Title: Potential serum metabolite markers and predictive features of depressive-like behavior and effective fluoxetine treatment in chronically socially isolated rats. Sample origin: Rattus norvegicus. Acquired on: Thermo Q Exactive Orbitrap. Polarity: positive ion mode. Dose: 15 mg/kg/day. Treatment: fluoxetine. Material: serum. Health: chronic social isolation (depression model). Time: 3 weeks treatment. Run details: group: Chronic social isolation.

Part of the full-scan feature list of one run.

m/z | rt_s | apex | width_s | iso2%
164.070 | 93 | 3.6e5 | 20 | -
188.070 | 93 | 3.3e5 | 10 | -
172.096 | 93 | 3.2e5 | 27 | -
351.215 | 93 | 3.2e5 | 20 | -
274.164 | 93 | 3.2e5 | 16 | -
152.070 | 93 | 2.9e5 | 13 | -
198.112 | 93 | 2.7e5 | 20 | -
155.081 | 93 | 2.4e5 | 13 | -
142.086 | 93 | 2.4e5 | 13 | -
255.112 | 93 | 2.4e5 | 20 | -
144.102 | 93 | 2.3e5 | 16 | -
202.086 | 93 | 2.3e5 | 13 | -
125.096 | 93 | 2.3e5 | 13 | -
261.122 | 93 | 2.2e5 | 13 | -
140.070 | 93 | 2.0e5 | 13 | -
211.107 | 93 | 2.0e5 | 13 | -
125.071 | 93 | 1.9e5 | 13 | -
183.112 | 93 | 1.8e5 | 10 | -
181.097 | 93 | 1.7e5 | 27 | -
202.107 | 93 | 1.6e5 | 20 | -
244.117 | 93 | 1.6e5 | 13 | -
156.102 | 93 | 1.4e5 | 20 | -
130.050 | 93 | 1.4e5 | 13 | -
167.081 | 93 | 1.2e5 | 43 | -
127.039 | 93 | 1.1e5 | 16 | -
182.081 | 93 | 1.1e5 | 23 | -
216.122 | 93 | 1.1e5 | 30 | -
214.107 | 93 | 1.0e5 | 37 | -
367.336 | 93 | 9.4e4 | 16 | -
190.107 | 93 | 8.1e4 | 40 | -
251.138 | 93 | 7.6e4 | 20 | -
136.075 | 93 | 7.0e4 | 13 | -
256.153 | 93 | 6.9e4 | 27 | -
285.143 | 93 | 6.6e4 | 19 | -
218.138 | 93 | 3.8e4 | 26 | -
288.180 | 93 | 3.4e4 | 20 | -
219.112 | 96 | 1.4e6 | 10 | -
388.253 | 96 | 1.0e6 | 10 | -
160.075 | 96 | 7.1e5 | 10 | -
245.091 | 96 | 4.5e5 | 13 | -
